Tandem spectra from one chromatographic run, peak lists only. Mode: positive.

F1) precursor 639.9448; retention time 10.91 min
idx            m/z            Intensität (%)
--------------------------------------------
1              131.065        22
2              133.085        85
3              144.077        55
4              166.087        39
5              177.112        100
6              188.097        28
7              221.143        31
8              265.154        23
9              333.187        29
10             421.241        22
11             422.243        21

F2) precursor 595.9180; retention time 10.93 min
idx            m/z            Intensität (%)
--------------------------------------------
1              102.069        15
2              133.087        100
3              134.091        17
4              144.077        53
5              146.096        17
6              166.090        24
7              177.111        78
8              188.104        42
9              221.136        20
10             333.188        29
11             375.197        20
12             377.211        29
13             421.243        22
14             569.320        24

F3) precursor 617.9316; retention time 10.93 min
idx            m/z            Intensität (%)
--------------------------------------------
1              133.087        75
2              144.077        92
3              166.092        49
4              177.112        100
5              188.101        26
6              199.121        27
7              377.215        28
8              613.344        25
9              615.437        50

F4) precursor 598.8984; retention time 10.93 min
idx            m/z            Intensität (%)
--------------------------------------------
1              133.084        4
2              144.076        5
3              166.090        3
4              177.111        8
5              178.117        2
6              188.104        2
7              210.110        2
8              221.135        3
9              289.167        2
10             333.191        5
11             377.209        3
12             499.354        2
13             569.311        2
14             598.898        100

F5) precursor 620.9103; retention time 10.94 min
idx            m/z            Intensität (%)
--------------------------------------------
1              133.086        11
2              144.076        8
3              166.088        4
4              177.114        5
5              333.183        5
6              620.908        100

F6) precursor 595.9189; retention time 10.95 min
idx            m/z            Intensität (%)
--------------------------------------------
1              124.080        25
2              133.086        87
3              144.076        51
4              155.099        24
5              166.089        100
6              177.111        72
7              199.120        22
8              221.140        32
9              265.170        23
10             333.181        40
11             377.214        24
12             421.238        26
13             499.369        26
14             569.309        23

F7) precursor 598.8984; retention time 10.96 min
idx            m/z            Intensität (%)
--------------------------------------------
1              133.087        5
2              144.077        6
3              166.085        4
4              177.114        4
5              377.210        6
6              598.898        100

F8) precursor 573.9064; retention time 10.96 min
idx            m/z            Intensität (%)
--------------------------------------------
1              133.086        100
2              144.076        71
3              155.093        32
4              166.088        63
5              175.098        28
6              177.113        97
7              178.114        28
8              188.104        37
9              333.184        28
10             377.213        70
11             525.296        33
12             526.289        29
13             569.312        66
14             571.419        46

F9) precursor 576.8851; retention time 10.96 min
idx            m/z            Intensität (%)
--------------------------------------------
1              133.087        10
2              144.078        5
3              166.088        4
4              177.107        8
5              188.100        5
6              377.213        3
7              419.228        4
8              421.240        5
9              513.376        3
10             569.312        4
11             576.884        100

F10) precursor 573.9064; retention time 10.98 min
idx            m/z            Intensität (%)
--------------------------------------------
1              133.086        100
2              144.079        69
3              166.089        62
4              177.112        56
5              188.102        28
6              221.140        44
7              333.189        30
8              377.208        51
9              421.239        27
10             471.324        26
11             507.291        20
12             543.386        27
13             569.311        37
14             571.424        27

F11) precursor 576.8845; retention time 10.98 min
idx            m/z            Intensität (%)
--------------------------------------------
1              133.087        7
2              134.091        5
3              144.079        7
4              177.113        9
5              188.103        4
6              221.139        5
7              232.123        4
8              377.216        5
9              501.333        4
10             526.291        6
11             569.307        7
12             576.886        100

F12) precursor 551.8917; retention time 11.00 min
idx            m/z            Intensität (%)
--------------------------------------------
1              133.087        100
2              144.076        60
3              166.090        46
4              177.110        93
5              188.105        48
6              221.139        34
7              333.183        21
8              341.320        20
9              377.214        59
10             507.274        21
11             525.287        28

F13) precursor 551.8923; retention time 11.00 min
idx            m/z            Intensität (%)
--------------------------------------------
1              102.069        18
2              133.087        92
3              144.077        68
4              166.090        63
5              177.113        100
6              178.113        19
7              221.138        39
8              333.185        33
9              377.208        37
10             421.238        24
11             463.256        21
12             499.369        19
13             513.372        15
14             525.285        28

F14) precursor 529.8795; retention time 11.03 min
idx            m/z            Intensität (%)
--------------------------------------------
1              111.121        19
2              124.083        19
3              133.087        49
4              144.075        36
5              166.091        28
6              177.110        100
7              188.100        19
8              221.135        43
9              333.190        23
10             377.212        41
11             421.238        22
12             481.258        20
13             525.289        45
14             527.387        23

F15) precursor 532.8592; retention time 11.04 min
idx            m/z            Intensität (%)
--------------------------------------------
1              133.088        12
2              144.076        8
3              166.090        5
4              177.113        12
5              289.156        5
6              333.188        6
7              377.216        5
8              421.238        4
9              525.284        8
10             526.291        4
11             532.859        100

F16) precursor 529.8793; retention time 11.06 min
idx            m/z            Intensität (%)
--------------------------------------------
1              133.087        100
2              144.077        61
3              166.089        52
4              177.112        38
5              178.117        21
6              221.138        23
7              222.144        21
8              377.213        34
9              421.236        23
10             523.272        23
11             525.295        50
12             527.389        23

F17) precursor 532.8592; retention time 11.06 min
idx            m/z            Intensität (%)
--------------------------------------------
1              133.088        7
2              144.078        13
3              166.091        11
4              177.112        12
5              178.112        11
6              377.218        7
7              532.858        100

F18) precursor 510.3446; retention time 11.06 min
idx            m/z            Intensität (%)
--------------------------------------------
1              133.091        6
2              144.077        6
3              481.255        8
4              510.343        100

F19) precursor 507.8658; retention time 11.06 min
idx            m/z            Intensität (%)
--------------------------------------------
1              133.087        100
2              144.077        47
3              166.089        36
4              177.111        71
5              221.136        40
6              333.185        39
7              377.206        33
8              421.234        31

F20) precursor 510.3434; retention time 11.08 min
idx            m/z            Intensität (%)
--------------------------------------------
1              144.079        5
2              166.089        6
3              177.114        4
4              261.131        3
5              419.228        4
6              421.235        3
7              463.251        3
8              481.257        5
9              510.344        100

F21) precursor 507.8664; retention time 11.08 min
idx            m/z            Intensität (%)
--------------------------------------------
1              133.087        78
2              144.075        100
3              166.090        59
4              177.110        51
5              188.102        69
6              221.139        46
7              333.179        83
8              377.209        38
9              419.228        49

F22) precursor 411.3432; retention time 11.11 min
idx            m/z            Intensität (%)
--------------------------------------------
1              410.468        43
2              411.345        100
3              411.469        21

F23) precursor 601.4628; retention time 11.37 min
idx            m/z            Intensität (%)
--------------------------------------------
1              601.369        2
2              601.464        100

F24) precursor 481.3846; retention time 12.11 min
idx            m/z            Intensität (%)
--------------------------------------------
1              481.384        100

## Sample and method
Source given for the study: Homo sapiens
Mass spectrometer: maXis
Preparation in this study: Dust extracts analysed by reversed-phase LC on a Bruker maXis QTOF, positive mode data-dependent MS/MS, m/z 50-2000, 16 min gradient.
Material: child mattress dust
Health: no asthma
Data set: Mattress Dust
Keywords: asthma
